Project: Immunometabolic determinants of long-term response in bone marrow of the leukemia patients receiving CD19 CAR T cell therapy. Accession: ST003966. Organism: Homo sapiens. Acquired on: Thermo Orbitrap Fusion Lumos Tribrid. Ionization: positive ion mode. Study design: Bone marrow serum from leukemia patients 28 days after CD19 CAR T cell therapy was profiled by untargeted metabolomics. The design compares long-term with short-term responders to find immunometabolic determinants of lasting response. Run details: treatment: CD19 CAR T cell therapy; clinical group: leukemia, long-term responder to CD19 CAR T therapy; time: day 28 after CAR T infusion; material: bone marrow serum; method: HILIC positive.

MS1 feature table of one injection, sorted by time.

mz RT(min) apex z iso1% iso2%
189.1234 7.98 4.6e5 - - -
287.0594 7.98 3.1e5 - - -
164.3535 7.98 2.9e5 - - -
159.9172 7.98 2.8e5 - - -
160.0973 7.98 2.2e5 - - -
161.5910 7.98 2.1e5 - - -
129.0659 7.98 1.7e5 - - -
245.0485 7.99 8.8e5 - - -
147.0765 7.99 6.5e5 - - -
86.0600 7.99 4.4e5 - - -
162.1262 8.01 9.2e5 - - -
287.0704 8.02 7.8e5 - - -
118.0862 8.02 5.9e5 - - -
398.0999 8.02 2.8e5 - - -
233.9993 8.02 2.2e5 - - -
440.1220 8.02 1.8e5 - - -
114.0662 8.03 5.8e5 - - -
263.1464 8.03 4.2e5 - - -
106.0862 8.03 3.5e5 - - -
369.0735 8.03 2.4e5 - - -
126.1365 8.04 1.9e6 - - -
329.0922 8.04 1.7e6 - - -
307.1104 8.04 1.1e6 - - -
74.0964 8.04 9.2e5 - - -
146.0924 8.04 7.0e5 - - -
133.0737 8.04 6.4e5 - - -
285.1284 8.04 4.6e5 - - -
387.0509 8.04 2.0e5 - - -
460.1617 8.04 1.8e5 - - -
210.0849 8.05 8.9e5 - - -
258.0438 8.05 4.2e5 - - -
351.0015 8.06 2.6e5 - - -
218.9877 8.06 2.2e5 - - -
232.0670 8.06 1.7e5 - - -
124.0869 8.07 4.9e5 - - -
128.9534 8.07 4.7e5 - - -
80.1310 8.09 1.2e6 - - -
144.1019 8.09 4.4e5 - - -
172.1332 8.10 9.0e5 1 8 -
128.9535 8.10 6.1e5 - - -
140.0019 8.10 5.2e5 - - -
399.2507 8.10 3.6e5 1 23 -
327.2508 8.10 2.6e5 1 25 -
377.1664 8.10 2.2e5 1 35 -
244.9541 8.10 2.1e5 - - -
170.1004 8.10 1.8e5 - - -
266.1387 8.10 1.6e5 - - -
125.1073 8.11 9.1e5 - - -
173.0784 8.11 5.2e5 - - -
313.2352 8.11 4.8e5 - - -
278.1387 8.11 4.0e5 1 24 -
135.0028 8.11 3.9e5 - - -
139.1230 8.11 3.3e5 - - -
80.9478 8.11 2.8e5 - - -
202.2166 8.11 2.0e5 - - -
147.0029 8.11 1.7e5 - - -
344.9847 8.11 1.7e5 - - -
226.9881 8.11 1.6e5 - - -
144.1019 8.12 1.2e6 1 7 -
74.0964 8.12 1.2e6 - - -
217.1547 8.12 5.1e5 - - -
262.9817 8.12 3.3e5 - - -
124.0869 8.12 5.9e5 - - -
156.1019 8.12 1.9e5 - - -
175.1078 8.16 1.6e6 1 6 2
219.0717 8.16 7.8e5 1 7 -
116.0706 8.16 3.7e5 - - -
360.1119 8.16 1.9e5 - - -
328.0358 8.16 1.6e5 - - -
197.0897 8.17 1.9e6 1 6 -
225.2075 8.17 8.1e5 - - -
106.0862 8.17 6.9e5 - - -
162.0250 8.17 4.8e5 - - -
446.1099 8.17 4.7e5 1 15 -
246.0326 8.17 3.5e5 - - -
251.1368 8.17 3.1e5 - - -
387.0728 8.17 2.2e5 - - -
132.0767 8.18 1.1e6 - - -
140.0430 8.18 7.4e5 - - -
203.1390 8.18 6.1e5 - - -
122.0811 8.18 3.2e5 - - -
363.0289 8.18 2.9e5 - - -
303.0655 8.18 2.8e5 - - -
269.1245 8.19 1.1e6 1 12 -
291.1067 8.19 6.9e5 1 10 -
455.1102 8.20 5.0e5 1 19 -
130.0628 8.20 3.6e5 - - -
433.1284 8.20 2.6e5 - - -
341.0480 8.20 2.5e5 - - -
420.1469 8.20 2.5e5 - - -
279.1064 8.20 2.0e5 - - -
107.0603 8.20 1.9e5 - - -
151.0478 8.21 1.9e6 1 5 -
407.1651 8.21 1.8e6 1 16 -
314.0701 8.21 1.1e6 1 12 -
323.0704 8.21 5.2e5 - - -
464.1105 8.21 4.6e5 - - -
118.1226 8.21 3.6e5 - - -
101.0709 8.21 3.1e5 - - -
442.1285 8.21 2.9e5 - - -
319.0661 8.21 2.1e5 - - -
316.1756 8.21 1.9e5 - - -
231.1452 8.21 1.7e5 - - -
219.1340 8.23 3.6e5 - - -
134.0811 8.23 3.5e5 - - -
182.1153 8.23 2.0e5 - - -
532.2515 8.25 4.2e5 1 38 -
265.1772 8.25 3.1e5 - - -
104.0706 8.26 4.7e5 - - -
365.1054 8.26 3.5e5 1 17 -
174.0873 8.26 3.0e5 - - -
367.1500 8.26 2.4e5 - - -
221.9881 8.26 1.8e5 - - -
250.1779 8.28 2.3e5 - - -
261.0435 8.29 1.9e5 - - -
217.1296 8.30 1.4e6 1 9 -
102.0372 8.30 1.8e5 - - -
120.0031 8.31 1.7e6 - - -
118.0862 8.31 1.2e6 1 5 -
132.0767 8.31 9.1e5 - - -
76.0392 8.31 9.0e5 - - -
116.0706 8.31 4.5e5 - - -
295.1291 8.31 4.3e5 1 17 -
203.0526 8.31 4.0e5 - - -
332.0330 8.31 3.6e5 1 14 -
161.0240 8.31 3.4e5 - - -
354.0148 8.31 3.0e5 - - -
281.0484 8.31 2.7e5 - - -
360.2016 8.31 2.2e5 - - -
156.0767 8.31 2.1e5 - - -
142.0476 8.31 1.9e5 - - -
239.0015 8.31 1.8e5 - - -
408.3087 8.31 1.6e5 - - -
358.9962 8.32 3.9e5 - - -
402.9600 8.32 3.8e5 - - -
302.9694 8.32 3.8e5 - - -
304.1757 8.32 3.5e5 - - -
380.9780 8.32 3.2e5 - - -
266.1728 8.32 3.1e5 1 17 -
259.0925 8.32 3.1e5 - - -
201.0304 8.32 2.9e5 - - -
179.0485 8.32 2.5e5 - - -
259.0054 8.32 2.3e5 - - -
270.9333 8.32 1.7e5 - - -
104.9923 8.33 1.1e6 - - -
212.9746 8.33 8.0e5 1 7 -
87.0440 8.33 4.5e5 - - -
166.0862 8.33 4.0e5 - - -
283.0836 8.34 1.1e6 1 8 -
124.0869 8.34 6.1e5 - - -
168.0994 8.34 2.8e5 - - -
220.1068 8.34 2.5e5 - - -
88.0757 8.34 2.0e5 - - -
198.1349 8.34 1.6e5 - - -
261.1017 8.35 5.4e5 - - -
244.0751 8.35 5.3e5 - - -
90.0549 8.35 4.4e5 - - -
126.1364 8.36 1.8e6 - - -
202.0063 8.36 2.1e5 - - -
80.1310 8.37 1.1e6 - - -
314.0849 8.37 7.5e5 1 11 -
274.0922 8.37 6.9e5 1 13 -
247.1667 8.37 5.3e5 - - -
336.0667 8.37 4.3e5 1 12 -
139.1230 8.37 3.2e5 - - -
284.0095 8.37 2.4e5 - - -
228.1960 8.37 1.9e5 1 15 -
261.1447 8.38 9.4e5 - - -
414.3005 8.38 3.6e5 1 25 -
283.1266 8.38 3.0e5 - - -
80.9478 8.38 2.0e5 - - -
305.1087 8.38 1.9e5 - - -
125.1073 8.39 9.0e5 - - -
124.0869 8.39 6.1e5 - - -
181.0285 8.39 5.3e5 - - -
128.9534 8.39 3.4e5 - - -
158.0125 8.39 1.6e5 - - -
186.9954 8.41 1.3e6 1 5 -
74.0964 8.41 1.2e6 - - -
241.0234 8.41 1.6e5 - - -
140.0019 8.42 8.4e5 - - -
106.0862 8.42 7.3e5 - - -
268.9985 8.42 4.9e5 1 17 -
262.9816 8.42 2.6e5 - - -
278.0806 8.42 2.1e5 - - -
135.0028 8.42 1.9e5 - - -
281.1133 8.43 5.0e5 1 15 -
180.9785 8.43 2.7e5 - - -
191.1027 8.43 2.6e5 - - -
196.0015 8.44 1.0e6 - - -
240.0728 8.44 2.8e5 - - -
262.0548 8.44 2.0e5 - - -
152.0376 8.45 1.5e6 - - -
219.0853 8.45 8.9e5 - - -
220.1333 8.45 1.8e5 - - -
166.0532 8.46 1.0e6 - - -
453.1042 8.46 8.4e5 - - -
362.0951 8.46 6.6e5 - - -
180.0769 8.46 5.7e5 - - -
95.0603 8.46 4.5e5 - - -
173.0921 8.46 2.3e5 - - -
110.0712 8.47 9.2e5 - - -
189.1234 8.47 3.3e5 - - -
179.0927 8.47 2.3e5 - - -
70.0224 8.47 2.3e5 - - -
152.0819 8.47 2.2e5 - - -
101.0708 8.48 1.6e6 - - -
226.0841 8.48 7.8e5 - - -
426.1613 8.48 3.7e5 - - -
264.1191 8.48 2.8e5 - - -
380.0170 8.48 2.2e5 - - -
259.1072 8.49 1.2e6 - - -
124.9998 8.49 8.9e5 - - -
336.0874 8.49 7.7e5 - - -
86.0964 8.49 5.2e5 - - -
98.9841 8.49 4.8e5 - - -
316.1633 8.49 4.6e5 - - -
277.0836 8.49 3.3e5 - - -
178.2914 8.49 2.5e5 - - -
70.0235 8.49 1.9e5 - - -
442.1267 8.49 1.7e5 - - -
148.0734 8.50 1.7e6 - - -
102.0549 8.50 1.0e6 - - -
80.0495 8.50 7.7e5 - - -
331.0926 8.50 5.3e5 - - -
293.1458 8.50 5.3e5 - - -
178.2874 8.50 3.7e5 - - -
79.0416 8.50 3.2e5 - - -
85.0284 8.50 3.1e5 - - -
107.0604 8.50 1.9e5 - - -
129.0659 8.51 5.3e5 - - -
170.0553 8.51 2.6e5 - - -
349.0652 8.51 2.1e5 - - -
152.0318 8.52 2.0e6 - - -
315.1276 8.52 1.6e6 1 9 -
337.1095 8.52 1.5e6 1 12 -
353.0745 8.52 3.1e5 - - -
527.1421 8.53 8.3e5 1 19 -
185.0324 8.53 5.1e5 - - -
188.0352 8.53 3.7e5 - - -
371.0470 8.53 3.0e5 - - -
265.1772 8.53 2.8e5 - - -
247.1290 8.53 2.0e5 - - -
505.1604 8.53 1.9e5 - - -
295.1286 8.53 1.7e5 - - -
190.1187 8.54 5.4e5 - - -
364.0526 8.54 3.6e5 - - -
302.1599 8.54 2.9e5 - - -
212.1006 8.55 9.5e5 - - -
175.0826 8.55 5.1e5 - - -
220.1081 8.55 1.9e5 - - -
132.0655 8.55 1.6e5 - - -
83.0604 8.56 1.3e6 - - -
366.1086 8.56 6.3e5 - - -
88.0393 8.56 6.1e5 - - -
511.1739 8.56 5.0e5 - - -
533.1562 8.56 2.0e5 - - -
337.1952 8.56 2.0e5 - - -
174.0196 8.56 1.8e5 - - -
290.0661 8.56 1.8e5 - - -
174.0873 8.56 1.7e5 - - -
336.1919 8.56 1.6e5 - - -
106.0862 8.57 8.0e5 - - -
318.0649 8.57 6.1e5 - - -
196.0015 8.57 3.9e5 - - -
445.0892 8.57 1.8e5 - - -
157.1700 8.57 1.6e5 - - -
150.0138 8.58 1.6e6 1 4 -
80.1310 8.58 9.0e5 - - -
277.0383 8.58 4.0e5 - - -
104.9923 8.59 1.2e6 - - -
150.0761 8.59 3.8e5 - - -
74.0964 8.60 1.2e6 - - -
140.0019 8.60 7.9e5 - - -
266.1729 8.60 1.8e5 - - -
345.0757 8.61 8.4e5 1 8 -
302.1600 8.61 8.0e5 1 15 -
122.0812 8.61 3.6e5 - - -
323.0939 8.61 3.1e5 - - -
126.1365 8.62 1.5e6 - - -
106.0862 8.62 9.1e5 - - -
203.0526 8.62 7.7e5 - - -
499.1111 8.62 3.0e5 - - -
186.2217 8.62 2.5e5 - - -
317.0770 8.62 1.9e5 - - -
350.0369 8.62 1.6e5 - - -
87.0553 8.63 1.9e6 1 3 -
331.0602 8.63 1.8e6 1 8 -
134.0641 8.63 9.5e5 1 14 -
485.0954 8.63 4.9e5 1 15 -
303.0614 8.63 3.8e5 - - -
309.0784 8.63 3.7e5 - - -
343.0159 8.63 3.6e5 - - -
334.1861 8.63 2.9e5 - - -
321.0340 8.63 2.6e5 - - -
279.1011 8.63 2.3e5 - - -
171.0166 8.63 2.0e5 - - -
287.0965 8.63 1.6e5 - - -
229.1184 8.64 1.1e6 1 12 -
80.1310 8.64 1.0e6 - - -
116.0342 8.64 7.8e5 - - -
519.1406 8.64 4.6e5 1 19 -
497.1588 8.64 3.3e5 - - -
325.0432 8.64 2.5e5 - - -
74.0236 8.64 2.4e5 - - -
354.0771 8.64 2.0e5 - - -
87.0553 8.65 1.4e6 1 4 -
332.0953 8.65 6.3e5 1 9 -
122.0812 8.65 3.5e5 - - -
310.1136 8.65 2.7e5 - - -
274.0922 8.65 2.4e5 - - -
213.9757 8.66 9.0e5 - - -
170.0118 8.66 7.8e5 - - -
178.2873 8.66 1.9e5 - - -
235.9577 8.66 1.8e5 - - -
368.0109 8.66 1.6e5 - - -
216.0632 8.67 1.7e6 - - -
238.0452 8.67 1.3e6 - - -
115.0865 8.67 3.9e5 - - -
389.0715 8.67 3.2e5 - - -
195.0030 8.67 2.1e5 - - -
83.0604 8.68 8.7e5 - - -
116.0706 8.68 7.7e5 - - -
260.0272 8.68 7.3e5 - - -
352.1205 8.68 2.9e5 - - -
181.0584 8.68 2.8e5 - - -
70.0651 8.68 2.6e5 - - -
457.1047 8.68 1.8e5 - - -
373.1807 8.69 2.0e6 1 15 -
113.0710 8.69 1.8e6 1 6 -
395.1627 8.69 1.1e6 - - -
417.1447 8.69 9.6e5 1 18 -
214.0589 8.69 9.3e5 1 6 8
153.0635 8.69 9.2e5 - - -
351.1987 8.69 4.6e5 - - -
199.0822 8.69 3.8e5 - - -
229.1297 8.69 3.2e5 - - -
177.1000 8.69 2.9e5 - - -
150.0638 8.69 2.7e5 - - -
114.0550 8.69 2.3e5 - - -
389.1457 8.69 2.3e5 - - -
374.1023 8.70 5.5e5 - - -
139.9879 8.70 4.9e5 - - -
131.0816 8.70 1.9e5 - - -
164.0918 8.70 1.7e5 - - -
128.0819 8.70 1.7e5 - - -
264.1192 8.70 3.6e5 - - -
388.1180 8.70 1.8e5 - - -
247.1290 8.72 9.1e5 - - -
248.0952 8.72 2.8e5 - - -
269.1109 8.72 2.5e5 - - -
158.1540 8.73 1.8e5 - - -
161.0921 8.73 1.7e5 - - -
234.1087 8.73 1.7e5 - - -
74.0964 8.74 1.1e6 - - -
125.1073 8.74 9.3e5 1 9 -
200.0046 8.74 2.3e5 - - -
158.0125 8.74 2.2e5 - - -
250.1779 8.74 1.7e5 - - -
327.2508 8.74 1.7e5 - - -
181.0285 8.75 7.8e5 - - -
191.0404 8.75 6.8e5 - - -
311.1241 8.75 3.4e5 1 14 -
262.1287 8.75 2.5e5 - - -
241.0234 8.75 2.3e5 - - -
202.1802 8.75 1.7e5 - - -
104.9923 8.76 1.7e6 1 3 -
180.9785 8.76 3.8e5 - - -
262.9817 8.76 3.1e5 - - -
268.9985 8.76 3.0e5 - - -
300.9603 8.76 2.0e5 - - -
280.9543 8.77 3.4e5 - - -
128.9535 8.77 2.1e5 - - -
384.1152 8.77 2.0e5 - - -
278.9783 8.77 1.7e5 - - -
186.9954 8.78 7.6e5 - - -
279.6862 8.78 2.9e5 2 58 -
198.9512 8.78 1.7e5 - - -
140.0019 8.79 1.3e6 - - -
288.1444 8.79 1.9e5 - - -
124.0869 8.81 8.2e5 - - -
216.9849 8.81 4.5e5 - - -
265.0853 8.81 3.6e5 - - -
144.9822 8.81 2.1e5 - - -
265.1629 8.82 1.6e6 - - -
126.1365 8.82 1.5e6 1 7 -
147.0029 8.82 1.2e6 1 5 -
271.0166 8.82 5.4e5 - - -
402.9602 8.82 5.0e5 - - -
194.1175 8.82 4.2e5 - - -
190.9927 8.82 3.1e5 - - -
292.9987 8.82 3.1e5 - - -
103.0130 8.82 2.7e5 - - -
88.0757 8.82 2.5e5 - - -
168.9848 8.82 2.5e5 - - -
198.1237 8.82 2.3e5 - - -
380.9782 8.82 2.1e5 - - -
358.9962 8.82 2.1e5 - - -
220.1081 8.82 1.9e5 - - -
289.1257 8.82 1.6e5 - - -
